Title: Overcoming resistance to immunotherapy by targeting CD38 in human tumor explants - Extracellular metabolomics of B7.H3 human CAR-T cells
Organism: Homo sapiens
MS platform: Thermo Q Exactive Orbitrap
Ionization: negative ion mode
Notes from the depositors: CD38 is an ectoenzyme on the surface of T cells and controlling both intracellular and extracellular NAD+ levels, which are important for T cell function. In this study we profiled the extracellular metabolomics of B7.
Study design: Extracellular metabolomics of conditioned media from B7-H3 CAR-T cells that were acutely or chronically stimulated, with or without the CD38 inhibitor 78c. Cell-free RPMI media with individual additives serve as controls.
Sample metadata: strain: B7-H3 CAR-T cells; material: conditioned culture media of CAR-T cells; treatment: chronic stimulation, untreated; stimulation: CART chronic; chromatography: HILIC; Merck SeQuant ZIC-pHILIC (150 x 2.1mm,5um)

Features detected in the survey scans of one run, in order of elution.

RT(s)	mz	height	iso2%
546	449.077	1.3e6	-
546	493.100	1.2e6	-
546	172.061	1.2e6	-
546	343.041	6.6e5	-
546	176.038	6.2e5	-
546	282.065	5.7e5	-
546	267.072	5.6e5	-
546	145.031	3.4e5	-
547	255.072	8.9e5	-
547	123.009	6.7e5	-
547	239.077	6.6e5	-
547	180.066	5.9e5	-
547	351.122	4.1e5	-
547	103.040	4.0e5	-
547	107.035	3.9e5	-
547	223.046	3.5e5	-
549	249.025	1.6e6	-
549	148.991	1.4e6	-
549	141.019	1.3e6	-
549	122.061	1.2e6	-
549	330.051	9.7e5	-
549	341.109	9.4e5	-
549	153.017	7.4e5	-
549	299.098	7.1e5	-
549	207.051	6.6e5	-
549	136.040	5.7e5	-
549	204.056	4.3e5	-
549	189.051	3.9e5	-
549	221.066	3.8e5	-
549	162.056	3.6e5	-
549	164.083	3.1e5	-
549	171.041	3.0e5	-
550	540.141	1.8e6	-
550	293.010	1.7e6	-
550	205.052	1.6e6	-
550	118.980	1.4e6	-
550	115.040	1.4e6	-
550	335.061	1.0e6	-
550	317.024	9.6e5	-
550	225.061	9.2e5	-
550	483.091	5.7e5	-
550	471.078	5.1e5	-
550	239.023	5.1e5	-
550	161.052	4.8e5	-
550	141.004	4.2e5	-
550	285.025	3.4e5	-
550	187.042	3.2e5	-
550	185.045	3.1e5	-
551	73.029	2.3e6	-
551	367.069	1.6e6	-
551	176.071	1.1e6	-
551	221.012	7.0e5	-
551	237.061	4.0e5	-
551	199.061	3.1e5	-
551	158.061	3.0e5	-
552	97.029	2.4e6	-
552	265.056	1.6e6	-
552	96.977	1.0e6	-
552	177.040	7.2e5	-
552	385.116	6.3e5	-
552	145.050	5.8e5	-
552	184.061	4.7e5	-
552	453.105	4.4e5	-
552	196.061	4.3e5	-
552	169.050	3.7e5	-
552	88.012	3.7e5	-
552	334.125	3.5e5	-
552	391.069	3.5e5	-
552	117.036	3.4e5	-
552	425.110	3.0e5	-
552	394.080	3.0e5	-
553	283.029	3.1e6	-
553	554.158	2.2e6	-
553	546.171	1.4e6	-
553	155.994	1.3e6	-
553	282.033	9.0e5	-
553	435.077	7.6e5	-
553	397.079	4.8e5	-
553	139.040	4.6e5	-
553	444.086	4.1e5	-
553	127.999	3.9e5	-
553	411.095	3.4e5	-
553	181.050	3.4e5	-
554	245.030	2.3e6	-
554	445.082	1.2e6	-
554	227.103	1.1e6	-
554	361.007	1.0e6	-
554	395.099	9.9e5	-
554	227.064	7.4e5	-
554	535.155	7.1e5	-
554	127.040	6.9e5	-
554	137.024	5.2e5	-
554	281.027	5.2e5	-
554	511.111	4.7e5	-
554	433.079	4.7e5	-
554	164.056	4.3e5	-
554	171.077	3.9e5	-
554	351.110	3.9e5	-
554	416.179	3.8e5	-
554	148.040	2.8e5	-
555	175.061	9.7e5	-
555	239.064	9.4e5	-
555	150.056	4.8e5	-
555	164.028	4.7e5	-
555	156.066	4.2e5	-
555	145.078	4.0e5	-
555	365.135	3.7e5	-
557	323.079	2.7e6	-
557	333.111	2.1e6	-
557	495.163	1.4e6	-
557	165.019	1.3e6	-
557	320.067	1.3e6	-
557	321.079	1.2e6	-
557	300.120	1.1e6	-
557	121.029	9.1e5	-
557	332.114	6.1e5	-
557	348.074	5.6e5	-
557	361.058	5.5e5	-
557	395.083	5.5e5	-
557	333.063	4.7e5	-
557	319.027	4.4e5	-
557	154.051	4.3e5	-
557	627.221	3.7e5	-
557	206.067	3.5e5	-
557	481.100	3.1e5	-
557	553.160	3.1e5	-
558	382.104	2.8e6	-
558	230.066	2.8e6	-
558	291.131	2.0e6	-
558	459.169	1.7e6	-
558	481.163	1.4e6	-
558	329.087	1.3e6	-
558	116.071	1.2e6	-
558	378.085	8.6e5	-
558	449.122	7.9e5	-
558	322.083	7.4e5	-
558	315.100	6.0e5	-
558	245.077	5.8e5	-
558	481.148	5.6e5	-
558	275.088	5.4e5	-
558	187.072	5.1e5	-
558	494.166	4.8e5	-
558	335.094	4.2e5	-
558	435.142	4.1e5	-
558	248.077	3.8e5	-
558	263.040	3.4e5	-
558	186.077	3.3e5	-
558	115.076	3.1e5	-
558	362.089	3.0e5	-
558	309.109	2.8e5	-
559	109.040	2.1e6	-
559	247.093	1.5e6	-
559	205.017	1.4e6	-
559	350.078	1.3e6	-
559	181.038	1.1e6	-
559	369.086	1.1e6	-
559	349.077	1.0e6	-
559	371.071	8.1e5	-
559	188.104	7.1e5	-
559	307.077	5.7e5	-
559	307.047	5.0e5	-
559	212.056	4.2e5	-
559	128.048	4.1e5	-
559	183.035	4.1e5	-
559	168.015	3.9e5	-
559	277.037	2.8e5	-
560	145.054	1.8e6	-
560	125.035	1.5e6	-
560	183.017	7.2e5	-
560	168.066	5.8e5	-
560	377.002	3.4e5	-
560	289.067	3.2e5	-
560	395.111	3.2e5	-
560	507.126	3.1e5	-
561	101.072	1.2e6	-
561	319.078	1.1e6	-
561	126.056	9.6e5	-
561	145.071	7.0e5	-
561	299.024	6.9e5	-
561	218.067	6.7e5	-
561	259.056	6.1e5	-
561	145.080	4.9e5	-
561	185.042	4.8e5	-
561	189.040	4.8e5	-
561	203.067	4.4e5	-
561	145.110	4.4e5	-
561	188.020	4.0e5	-
561	454.137	3.9e5	-
561	128.040	3.1e5	-
561	285.095	2.9e5	-
562	293.098	3.0e6	-
562	100.040	2.2e6	-
562	99.045	1.5e6	-
562	292.058	1.0e6	-
562	267.047	9.5e5	-
562	337.088	7.6e5	-
562	294.993	6.7e5	-
562	257.077	6.0e5	-
562	395.063	4.8e5	-
562	80.965	3.9e5	-
